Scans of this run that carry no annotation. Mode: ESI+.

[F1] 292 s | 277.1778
85.0649 12
95.0850 18
99.0392 11
99.0787 10
107.0892 11
114.0926 13
126.0205 11
130.9990 9
135.0771 9
149.0226 12
149.0997 9
149.1312 12
161.1317 9
178.1315 9
182.0884 10
185.0840 10
186.1350 10
191.0578 9
207.0976 11
216.1090 11
217.2035 15
241.1894 11
248.1004 10
255.0982 11
257.1409 13
259.1438 11
269.1410 11
277.1767 100

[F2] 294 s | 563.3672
109.0276 11
133.0986 11
171.1001 10
189.0894 10
193.8792 12
223.0941 11
233.1472 10
255.1341 11
259.7487 10
261.1121 26
308.1631 12
337.1061 17
350.7268 13
360.1613 10
363.2050 12
365.1404 10
387.2017 14
408.2147 10
411.1806 12
447.2754 20
460.7902 10
463.2552 14
463.2839 11
511.3588 11
519.3050 10
547.3141 11
561.3420 37
563.3668 100

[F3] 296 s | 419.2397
84.8724 10
125.0981 13
161.0973 10
167.1222 11
193.0884 10
199.1076 11
207.1163 13
218.1391 10
221.1091 11
225.0824 13
236.1655 11
241.1505 10
244.1049 10
246.1438 10
257.1801 10
261.1039 12
276.1463 10
285.0684 11
293.2055 10
302.1411 10
325.2155 10
333.1708 10
366.2238 13
387.2886 10
389.6987 14
417.2229 16
417.2952 10
419.2411 100

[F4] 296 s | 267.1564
81.0731 17
98.9818 15
101.0597 14
121.1033 19
123.1157 16
134.0453 17
143.0660 14
149.0657 14
153.0511 14
167.0735 15
181.1150 17
186.1124 16
190.8297 22
194.0040 14
198.1382 14
216.1061 14
232.2225 18
238.0914 15
246.1158 15
247.1269 17
249.1883 21
250.1440 17
251.0812 18
255.1267 16
259.0926 16
260.1401 15
265.1313 14
267.1581 100

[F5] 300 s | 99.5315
77.0358 39
79.0239 47
88.0209 100

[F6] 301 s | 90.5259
79.0168 100
88.0215 78
89.0212 41

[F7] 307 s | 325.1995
83.0815 58
84.9586 65
99.0816 57
103.0844 58
109.0652 57
123.0805 57
129.0538 64
151.0775 65
161.1318 58
173.0966 68
178.0891 61
191.1082 100
193.1212 99
198.0962 56
209.1111 60
211.0967 62
215.0873 83
223.1123 62
238.0945 65
249.1255 63
261.1737 61
265.0695 63
286.1505 58
287.1974 62
289.1781 63
291.2007 70
323.1814 75
325.2003 57

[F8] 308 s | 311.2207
107.0870 37
114.0905 40
121.0989 53
123.1180 64
133.1032 37
134.0683 37
137.0938 57
151.0823 36
157.1040 39
159.1244 39
163.1454 43
165.1005 38
179.1465 39
185.0786 59
201.0227 37
247.2077 50
257.1905 43
259.2141 39
262.2093 39
268.1340 42
275.2006 100
277.2157 56
289.1030 39
293.2111 49
295.2603 38
309.1732 54
309.2038 38
311.2181 59

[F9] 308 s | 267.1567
81.0659 11
86.1115 14
89.9692 12
105.0323 18
117.0743 12
127.1097 12
148.1253 15
156.8948 12
157.0741 14
163.1076 16
172.0988 11
181.1265 11
186.0644 15
186.1208 12
189.1293 15
189.1689 14
191.1017 12
197.0119 13
199.0403 14
205.1907 10
209.1139 21
211.0966 11
225.0706 12
236.1259 10
245.1281 13
249.1471 13
250.2313 10
267.1557 100

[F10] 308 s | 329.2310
99.0827 82
105.0408 92
125.0942 100
139.1131 50
149.1288 38
151.1141 45
154.0933 39
161.1014 39
167.1428 39
171.1024 63
189.1106 63
224.2362 39
227.1753 42
245.0689 65
253.2072 65
255.1013 56
263.1747 39
275.2038 54
283.2330 39
293.2138 75
295.2238 62
307.1521 44
310.2109 46
311.2270 61
311.3021 46
316.6711 44
327.1547 42
329.2268 60

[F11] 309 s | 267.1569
119.0921 19
133.9692 12
135.1154 13
139.0774 12
151.1139 15
166.1007 13
166.1315 13
168.0796 18
171.0491 14
183.0742 14
184.0762 13
189.1305 15
195.1048 16
207.0974 12
207.1462 13
209.1170 13
213.0594 13
226.0946 12
235.0302 16
245.1091 28
248.1252 17
249.1461 25
249.1863 17
250.1587 16
250.2027 13
251.1660 17
262.0674 17
267.1543 100

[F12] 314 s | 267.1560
85.0704 12
111.0404 11
111.0802 12
124.1128 11
147.1204 13
183.1067 9
187.1563 10
191.0880 10
194.1343 15
195.1606 13
203.1369 13
204.0731 13
208.1290 12
209.1525 10
225.0647 10
227.1160 9
232.0802 14
245.1561 15
247.1431 11
248.1330 13
250.1182 9
251.1264 12
251.1538 10
251.2012 12
255.1268 22
256.1249 11
257.1346 10
267.1580 100

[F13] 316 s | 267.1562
93.0732 13
101.0576 14
109.0630 13
123.1223 16
131.0854 18
137.0963 17
139.0751 15
173.0991 13
173.1358 14
173.1541 13
175.0928 13
184.1114 15
185.1326 17
186.1132 23
209.0879 13
209.1540 14
215.0521 13
232.1497 13
237.1257 13
241.2215 15
244.1546 13
248.1629 13
249.1097 17
249.1461 18
249.1876 16
251.2135 22
261.0001 14
267.1569 100

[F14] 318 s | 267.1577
107.0891 12
112.0882 9
113.0945 9
121.0661 9
121.0990 10
125.0948 9
133.0665 10
155.1168 8
169.0555 13
179.1067 10
189.0979 10
195.1417 8
196.0643 8
204.1412 9
205.2021 12
207.1405 8
209.1915 8
224.0874 9
225.1183 10
231.2117 9
235.0914 8
236.0871 26
249.0628 11
249.2071 12
251.2048 13
254.0989 18
257.0867 12
267.1552 100

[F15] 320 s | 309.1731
81.0784 24
84.0884 16
99.1202 16
107.0829 18
109.1053 24
123.0385 19
123.0826 32
131.9404 18
136.1156 16
165.0851 17
165.1289 18
165.1668 18
183.1757 100
185.1380 17
216.0533 18
217.1125 17
237.1626 16
245.0781 19
253.1488 17
256.0929 18
267.0573 18
273.2202 19
280.6878 19
281.1643 16
291.1931 28
292.2563 18
293.2085 22
306.9813 27

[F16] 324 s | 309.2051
83.0832 47
85.0626 35
95.0816 41
97.0703 38
109.1045 41
121.0638 41
123.0428 39
127.0760 33
137.0985 39
142.9350 31
151.1310 38
183.1741 80
193.1205 57
203.1054 32
207.1717 34
217.0919 38
220.1019 36
229.0488 34
235.1687 34
237.1380 34
245.1915 39
266.1774 45
275.2000 72
277.0819 36
277.1613 36
287.1262 41
291.1952 100
293.2094 84

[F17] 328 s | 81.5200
79.0142 100

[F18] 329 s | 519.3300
123.0762 17
125.0560 9
127.0718 10
153.0538 10
159.0766 11
175.0932 12
201.1499 11
207.0950 9
207.1236 10
217.0544 11
231.1031 10
260.2078 10
261.1121 12
263.1205 9
280.2355 9
301.0540 10
317.2131 9
319.1885 22
322.1828 10
324.1521 10
351.2194 11
355.1651 9
356.2112 9
399.1124 9
467.2885 10
477.3474 9
517.3013 24
519.3306 100

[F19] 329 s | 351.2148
109.1012 27
110.1018 25
119.0881 25
125.0649 31
125.0961 26
137.1035 22
141.0425 23
146.1575 23
155.0699 23
155.1071 23
165.1033 30
167.0711 23
167.1019 24
203.1031 24
207.0950 22
213.1441 23
248.1446 25
249.0913 26
283.1520 26
285.0991 23
291.1941 23
293.2061 24
331.1916 30
332.2345 31
342.1757 29
343.7000 29
349.1876 49
351.2148 100

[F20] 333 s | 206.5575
81.9887 8
95.0516 6
105.0336 100
106.0373 34
111.1115 6
125.0736 7
129.0515 6
130.9989 6
145.1160 7
146.1909 6
160.9918 27
161.0206 7
162.9869 6
164.1235 7
178.2190 5
179.0009 30
180.0066 7
181.1051 7
184.1924 7
186.0671 6
195.0476 80
196.0522 7
197.0137 17
197.0509 9
198.0150 7
201.0058 6
204.0565 11

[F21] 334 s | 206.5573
95.0844 5
105.0109 7
105.0338 100
106.0403 13
111.1114 5
118.0313 5
138.0990 5
148.0840 5
151.1115 5
160.9906 41
162.0047 5
163.1010 5
168.1105 7
179.0019 22
184.1787 7
185.1027 7
190.8322 6
195.0493 51
195.0753 8
196.0473 6
196.1227 10
197.0127 17
198.0204 5
204.0537 17

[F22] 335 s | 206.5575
77.0383 5
81.0355 5
83.1050 5
104.9967 5
105.0329 100
105.0598 6
106.0390 12
119.0878 4
125.9802 5
160.9914 33
161.9934 4
177.1641 5
178.1366 5
179.0010 20
184.1888 13
186.0453 6
186.0724 6
194.9827 5
195.0495 64
195.0854 5
195.1104 5
196.0531 4
196.1231 13
197.0129 25
202.0528 5
203.9025 5
204.0559 18
204.9733 4

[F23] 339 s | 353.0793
91.0701 24
115.0694 27
157.1190 25
173.1228 26
194.0760 25
199.0628 28
208.0658 33
209.0938 27
209.1599 25
215.0202 27
227.1633 29
236.1656 28
250.0426 27
269.2322 31
274.0985 24
276.2026 29
291.2297 30
296.9419 27
310.7096 24
313.1830 66
319.2309 51
331.1900 26
338.2001 45
341.6532 29
343.7142 28
345.1606 26
351.2134 50
353.0801 100

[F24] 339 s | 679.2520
107.0933 2
149.0598 3
151.1165 2
184.1331 2
191.1127 2
209.1541 2
231.8227 2
239.2617 2
300.2917 3
337.1046 51
337.2027 3
338.1081 8
361.7103 2
365.1362 100
365.2253 5
366.1396 19
366.2305 2
367.2108 3
367.2412 7
368.1428 3
376.2064 3
401.1640 3
447.0877 3
489.1823 2
565.3647 3
659.3893 2
677.4277 4
679.2573 6

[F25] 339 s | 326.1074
83.0688 16
92.0976 24
105.0346 58
106.0404 18
111.0780 15
117.0937 15
126.0986 15
149.0597 100
151.0579 15
159.1165 17
163.0529 17
171.1065 16
175.0745 21
188.0903 18
189.0432 18
196.0754 16
199.0375 18
207.1291 18
226.2173 85
251.0907 17
269.1279 15
285.2850 21
307.2048 25
309.2464 15
310.2188 19
318.1588 17
324.1302 15
326.1060 36

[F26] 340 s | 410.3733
86.9642 35
101.0757 34
106.0384 33
162.0923 27
163.0756 46
175.0878 29
182.1529 28
197.1349 28
213.1643 29
223.9744 30
230.1398 32
241.1939 30
249.1194 32
277.1738 38
293.2079 31
297.0963 33
302.1138 38
326.6768 30
333.1916 28
338.3404 75
348.3243 48
367.3209 28
367.3742 54
372.1569 28
376.3141 93
393.3448 37
408.2426 37
410.3773 100

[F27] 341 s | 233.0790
87.0458 21
105.0416 25
109.1005 23
170.0627 27
170.1924 28
172.0987 89
173.0988 36
177.1723 22
177.8796 18
179.0003 25
179.1068 9
188.0905 16
191.1101 17
192.1063 14
193.1411 18
197.0060 24
201.1159 30
203.0548 13
209.0709 18
210.0984 28
211.0852 18
214.1146 19
223.1094 23
229.1516 2
233.0825 100

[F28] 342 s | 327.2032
81.0695 40
85.0282 39
99.0431 34
119.0857 34
133.0687 43
135.0808 50
141.0871 47
149.1300 35
153.0904 32
185.0262 40
193.1198 43
199.1356 34
223.1371 40
226.2207 63
243.1398 34
269.1180 36
284.3069 35
291.1907 55
293.1442 34
293.1817 35
306.7271 39
310.2190 33
310.2540 40
311.2226 47
317.1877 39
318.1764 41
325.1951 44
327.2057 100

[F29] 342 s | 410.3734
107.0850 43
119.0857 46
135.0808 54
143.1134 43
161.1316 44
163.0764 100
195.1259 54
217.1197 41
229.1471 54
233.1170 44
239.0371 42
259.1308 56
295.1971 42
296.1133 44
331.2380 45
333.3183 41
338.3438 47
350.3369 43
352.2516 49
362.2700 41
377.3112 49
389.4200 46
391.2938 46
392.3209 48
394.3082 51
394.3477 46
395.2404 49
405.1478 56

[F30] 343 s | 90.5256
79.5088 51
88.0222 100

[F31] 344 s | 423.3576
320.2953 100
321.2985 31
326.2716 2
423.3593 18

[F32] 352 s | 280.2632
95.0840 64
99.0803 61
109.0651 51
109.1170 46
119.0857 58
125.1381 47
126.0918 64
128.1069 46
135.1189 66
141.1300 58
142.1426 51
149.0219 57
151.1105 46
153.0584 54
220.1777 92
221.1239 51
223.1537 50
228.1352 51
229.1904 46
233.2282 53
245.2248 58
258.1428 50
260.2458 53
261.1800 55
261.2285 48
263.2377 50
264.2511 58
280.2669 100

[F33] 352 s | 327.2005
119.0490 55
149.0597 100
163.0760 100
167.1453 32
190.1299 28
193.1188 27
199.0428 38
203.8089 28
208.0973 29
219.0298 30
224.0902 31
227.1483 30
237.1228 30
239.1140 30
267.1575 38
268.1501 27
273.1389 27
280.1651 27
284.1476 28
286.6988 28
292.2055 35
293.2030 37
303.1753 31
306.1250 33
308.3448 36
311.2216 41
325.1976 32
327.1982 98

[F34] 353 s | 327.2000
97.0292 25
101.0616 19
105.0334 19
105.0782 21
107.0850 24
117.0764 19
119.0535 25
119.0878 29
123.0815 23
149.0583 19
151.1213 26
156.0839 19
175.0770 19
185.0217 19
186.1321 21
200.1356 21
201.0142 22
213.0537 35
216.1147 19
216.1527 21
254.1494 32
266.1808 21
267.1455 20
293.2125 42
294.2072 26
299.2003 21
311.1897 20
327.1969 100

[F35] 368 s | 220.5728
97.1054 15
105.0335 100
106.0387 26
109.1064 18
132.9790 11
135.0805 14
150.9843 11
160.9902 27
162.0083 12
163.0323 13
175.1136 10
177.0937 12
178.1470 10
178.9992 36
179.0264 15
180.0040 10
180.9977 11
196.1251 12
196.1640 16
197.0113 15
198.0131 12
200.0566 10
204.0498 11
208.9984 8
209.0631 75
210.0604 14
215.0190 22
218.0727 13

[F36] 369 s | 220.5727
95.0863 16
101.9508 10
105.0331 60
106.0346 10
107.0375 10
160.9897 44
161.9982 7
163.0754 9
167.0782 13
168.9983 13
175.1136 7
179.0038 29
180.0071 10
181.1797 7
191.0188 14
195.9914 8
197.0110 28
198.0173 10
200.0538 12
208.9151 9
209.0626 100
210.0229 11
210.0663 23
210.1353 11
210.8738 8
211.0644 11
215.0215 32
218.0703 24

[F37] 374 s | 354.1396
99.0788 6
105.0337 95
106.0393 6
107.0728 6
111.1200 6
128.0935 8
157.0867 7
163.0764 100
163.1166 6
164.0821 17
165.0904 6
172.1277 6
177.1353 6
209.8421 7
211.1575 6
227.1273 8
227.1696 8
245.0785 7
263.0992 7
293.1177 16
294.1292 6
307.1977 5
325.0979 6
333.1990 6
345.1942 5
352.2260 7
352.3528 6
354.1393 47

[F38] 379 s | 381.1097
97.0665 26
99.0827 19
105.0314 22
109.1025 19
147.1180 26
161.0989 20
161.1351 31
163.0758 23
170.0963 23
173.1313 24
189.0432 27
201.0819 19
207.1319 19
221.2186 23
239.1417 24
240.9622 21
249.1819 20
261.1447 26
263.1599 19
273.2466 22
287.8952 24
294.2176 25
339.1587 22
363.3039 19
365.2848 19
370.2184 23
379.1893 19
381.1087 100

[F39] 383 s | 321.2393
83.0832 12
85.1015 11
95.0857 13
143.1086 10
148.1252 11
153.1666 10
163.0883 12
165.1693 11
183.0311 10
191.1785 11
197.0137 10
198.1520 14
235.0089 12
239.1261 10
251.1125 11
257.0641 11
261.2055 10
262.2187 10
263.2421 12
279.9620 13
281.2472 11
303.1976 13
303.2259 12
304.1887 11
305.2488 11
319.2351 14
319.3086 10
321.2396 100

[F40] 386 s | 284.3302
83.0959 2
107.0870 2
111.9892 2
125.1335 2
126.0962 2
134.8289 2
139.1243 2
161.1290 2
163.0756 2
166.8754 2
177.1640 2
183.1414 3
205.1107 2
209.1784 2
219.2111 2
220.2111 2
228.2311 2
237.2216 4
240.2280 2
247.2101 3
249.2193 2
262.1059 2
262.2540 2
263.0305 2
264.8135 3
265.2477 2
273.1444 3
284.3320 100

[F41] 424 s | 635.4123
97.0997 6
109.0692 7
192.0261 5
199.1662 5
241.2028 8
254.0986 5
261.1412 8
283.1881 7
287.1700 7
318.2046 7
337.1098 8
341.2340 12
349.2242 6
355.2877 6
365.1262 6
435.2444 5
449.2591 6
468.1086 6
475.4281 6
532.0731 8
588.2253 5
591.3772 7
598.7940 5
623.9278 6
630.6152 7
633.0190 5
633.4222 54
635.4141 100

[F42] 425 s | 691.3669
111.1135 2
190.1078 2
193.0413 3
221.1377 3
233.1290 2
265.1598 2
276.1549 2
313.9242 2
320.1262 3
355.2840 3
356.3327 2
365.1382 2
371.2478 2
375.2887 2
386.2171 2
391.2868 2
457.3653 2
495.3353 2
508.2238 2
568.3810 2
571.4172 16
572.4234 3
579.3384 2
579.4198 2
589.4224 3
611.4061 2
611.4678 2
691.3668 100

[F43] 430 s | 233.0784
87.0400 6
106.1385 1
143.1633 2
145.9841 7
172.0994 8
173.0987 9
191.1082 7
199.9021 1
200.1411 12
209.0676 8
215.0227 8
216.1174 4
233.0801 100

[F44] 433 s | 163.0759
105.0325 32
116.1039 13
119.0618 10
124.0750 13
163.0773 100

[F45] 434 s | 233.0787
83.1014 11
88.0502 7
100.0746 11
128.1046 14
135.1177 13
160.0734 11
160.8869 1
163.1036 12
172.0996 27
173.0390 12
176.9445 11
187.1126 10
189.1661 13
193.0829 10
197.1095 7
202.1009 8
209.0706 10
215.0171 12
231.2327 11
233.0789 100

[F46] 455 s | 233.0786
87.0445 17
98.1014 13
105.0394 22
111.1114 8
130.0902 19
140.9123 15
161.1063 17
163.8763 6
172.0972 43
173.0969 14
181.1638 15
209.0590 15
233.0781 100

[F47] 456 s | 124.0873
107.0603 3
124.0874 100

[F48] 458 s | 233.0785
87.0430 20
149.1361 8
155.1118 10
168.9522 12
172.0992 29
172.1380 10
174.0659 11
191.0193 10
202.1096 10
204.1242 11
212.9524 7
218.0776 4
231.0092 7
233.0788 100

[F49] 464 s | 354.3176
87.0401 14
97.0469 17
97.1056 15
99.0664 23
109.0983 20
111.0633 21
113.0770 26
121.0661 15
130.0858 20
131.0877 19
131.1059 17
161.1292 15
163.0758 16
182.2011 15
195.9167 19
221.1109 19
237.1045 16
308.7500 24
310.3136 16
313.2940 34
321.3050 26
331.3014 100
331.3575 14
332.3049 31
337.2757 18
337.3122 16
338.3573 16
354.3205 83

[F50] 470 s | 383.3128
97.0977 4
109.1045 5
124.1258 3
145.0416 4
179.1889 4
198.1883 4
199.1888 4
208.2147 3
225.2254 3
265.2472 4
290.1087 3
296.0959 4
296.3320 5
303.3044 6
321.3079 4
322.3640 4
324.1155 4
325.2978 5
338.3384 18
338.8399 4
339.3438 10
349.2353 4
365.1590 5
381.1077 5
381.2803 6
381.3196 4
381.3857 6
383.3131 100

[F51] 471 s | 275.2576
103.0722 28
125.0913 73
132.9746 54
145.1206 40
177.1719 48
216.0882 48
216.1204 56
222.0204 42
230.1394 55
233.1472 67
253.2625 35
257.1916 49
257.2515 100
258.2527 47

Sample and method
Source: Homo sapiens
Mass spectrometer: maXis (Bruker Daltonics maXis series)
Preparation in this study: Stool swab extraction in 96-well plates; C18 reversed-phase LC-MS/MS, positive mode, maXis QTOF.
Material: human stool
Dataset: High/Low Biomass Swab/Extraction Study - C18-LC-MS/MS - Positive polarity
